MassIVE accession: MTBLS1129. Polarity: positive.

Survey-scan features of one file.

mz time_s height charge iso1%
596.172 33 3.5e3 2 51
174.002 33 3.3e3 - -
316.986 33 3.3e3 - -
249.046 33 2.6e3 - -
94.515 33 2.5e3 - -
223.011 33 2.3e3 - -
565.002 33 2.2e3 - -
482.918 33 2.1e3 - -
135.003 33 2.0e3 - -
110.975 34 1.2e4 - -
393.001 34 1.1e4 - -
309.049 34 1.0e4 - -
136.023 34 1.0e4 - -
459.007 34 7.6e3 - -
119.018 34 6.9e3 - -
377.023 34 6.2e3 1 31
365.006 34 6.2e3 1 11
318.997 34 5.5e3 - -
154.035 34 5.3e3 - -
229.049 34 4.6e3 - -
191.980 34 4.1e3 - -
408.975 34 3.8e3 - -
399.004 34 3.7e3 1 26
356.053 34 3.3e3 - -
166.086 34 3.0e3 - -
267.979 34 3.0e3 - -
332.997 34 3.0e3 - -
375.009 34 3.0e3 - -
146.996 34 2.8e3 - -
239.009 34 2.7e3 - -
387.045 34 2.1e3 - -
293.071 34 2.1e3 - -
437.027 34 2.0e3 - -
297.014 34 1.3e4 - -
252.988 34 1.0e4 - -
206.034 34 9.7e3 - -
424.991 34 8.5e3 - -
315.023 34 5.5e3 - -
343.018 34 4.0e3 - -
172.045 34 3.7e3 - -
248.062 34 3.6e3 - -
395.034 34 3.3e3 - -
443.006 34 3.1e3 - -
505.004 34 2.9e3 - -
180.542 34 2.8e3 - -
413.967 34 2.7e3 - -
312.029 34 2.5e3 - -
294.011 34 2.4e3 - -
211.035 34 2.2e3 - -
466.939 34 2.2e3 - -
432.929 34 2.2e3 - -
226.105 34 2.1e3 - -
305.001 34 2.1e3 - -
145.049 34 1.1e4 - -
154.990 34 9.0e3 - -
158.505 34 8.1e3 - -
144.102 34 5.0e3 - -
520.978 34 4.1e3 - -
183.007 34 4.0e3 2 15
339.006 34 3.7e3 2 38
380.966 34 2.8e3 - -
431.974 34 2.8e3 - -
203.522 34 2.5e3 - -
348.976 34 2.4e3 - -
197.502 34 2.1e3 - -
343.998 34 2.1e3 - -
167.510 34 9.4e3 - -
237.992 34 9.2e3 - -
362.005 34 6.1e3 - -
320.982 34 6.0e3 - -
230.001 34 4.0e3 2 30
180.034 34 2.9e3 - -
406.028 34 2.8e3 - -
196.973 35 3.2e3 - -
150.057 35 9.7e3 - -
317.978 36 6.1e3 - -
302.002 36 3.2e3 - -
258.943 36 1.1e4 - -
239.013 36 2.5e3 - -
334.975 36 2.1e3 - -
119.035 36 8.7e3 - -
205.021 36 4.2e3 - -
276.953 36 3.0e3 - -
117.519 36 2.8e3 - -
295.065 37 6.1e3 - -
357.079 37 2.7e3 - -
247.167 38 2.0e3 - -
239.966 39 2.8e3 - -
272.936 39 2.8e3 - -
282.907 39 2.1e3 - -
229.152 39 5.4e3 - -
216.083 40 2.8e3 - -
274.965 40 3.0e3 - -
317.985 41 3.0e3 - -
182.985 41 3.2e3 - -
236.992 41 6.5e3 - -
158.153 41 4.3e3 1 11
167.550 41 2.0e3 - -
320.946 41 2.0e3 - -
320.939 42 2.2e3 - -
273.038 42 2.4e3 - -
258.946 42 5.0e3 - -
112.978 43 3.9e3 - -
139.988 43 3.9e3 - -
357.076 43 3.3e3 - -
348.069 43 2.8e3 - -
279.907 43 2.4e3 - -
136.061 43 2.4e3 - -
218.977 44 2.8e3 - -
255.000 44 4.4e3 - -
357.082 44 3.2e3 - -
184.004 44 3.1e3 - -
279.910 45 2.8e3 - -
307.908 45 2.1e3 - -
239.966 45 3.6e3 - -
263.928 45 3.2e3 - -
220.166 45 2.2e3 - -
248.149 45 1.4e4 1 13
202.013 45 4.1e3 - -
282.907 46 2.8e3 1 19
325.919 46 3.1e3 - -
112.006 46 2.8e3 - -
241.995 46 2.2e3 - -
338.949 47 3.3e3 - -
200.995 47 2.9e3 - -
279.907 47 2.8e3 - -
220.169 47 2.1e3 - -
195.961 48 5.4e3 - -
231.907 48 4.0e3 - -
357.078 48 3.5e3 1 24
173.000 49 4.7e3 - -
206.048 49 2.2e3 - -
279.910 49 2.7e3 - -
263.928 49 2.6e3 - -
220.166 49 2.1e3 - -
218.977 50 3.6e3 - -
218.980 50 3.6e3 - -
236.992 50 2.8e3 - -
282.903 50 2.5e3 - -
181.025 50 1.0e4 - -
210.021 51 2.0e3 1 20
258.130 51 4.9e3 - -
261.057 51 1.4e4 - -
346.019 51 3.3e3 - -
152.056 51 2.9e3 - -
113.034 52 8.4e3 - -
171.534 52 5.6e3 - -
313.051 52 4.6e3 1 26
347.039 52 3.2e3 - -
162.529 52 3.2e3 - -
412.981 52 2.9e3 - -
388.069 52 2.3e3 1 21
251.084 52 2.0e3 - -
349.983 52 3.3e3 - -
272.933 52 3.1e3 - -
119.048 53 1.1e4 1 8
147.043 53 1.1e4 - -
218.974 53 2.6e3 - -
283.024 53 3.4e3 - -
184.001 53 2.8e3 - -
317.992 53 2.3e3 - -
307.905 53 2.0e3 - -
266.033 53 9.2e3 - -
91.053 53 3.4e3 - -
111.009 54 2.8e3 - -
250.080 54 3.9e3 - -
301.076 54 3.2e3 - -
204.979 55 2.5e3 - -
202.038 56 8.7e3 - -
173.027 56 7.9e3 - -
247.048 56 5.5e3 - -
256.980 56 3.2e3 - -
265.033 56 2.2e3 - -
232.066 56 2.0e3 - -
331.001 56 5.5e3 - -
331.996 56 5.0e3 1 29
300.005 56 3.0e3 - -
207.019 56 2.3e3 - -
315.025 56 2.0e3 - -
272.960 56 1.2e4 - -
240.972 56 4.1e3 - -
360.025 56 3.3e3 - -
205.996 56 3.3e3 - -
419.061 56 2.2e3 - -
132.102 56 5.1e3 1 11
322.076 56 4.5e3 - -
348.986 56 3.0e3 - -
216.053 57 6.0e3 - -
86.096 57 4.1e3 - -
344.058 57 3.9e3 - -
258.979 57 3.4e3 - -
241.976 57 2.1e3 - -
263.928 58 2.6e3 - -
270.131 58 2.2e3 - -
255.000 59 4.3e3 - -
274.965 59 4.2e3 - -
146.029 59 3.4e3 - -
282.903 59 2.7e3 - -
176.037 60 3.0e3 - -
77.038 61 1.2e4 - -
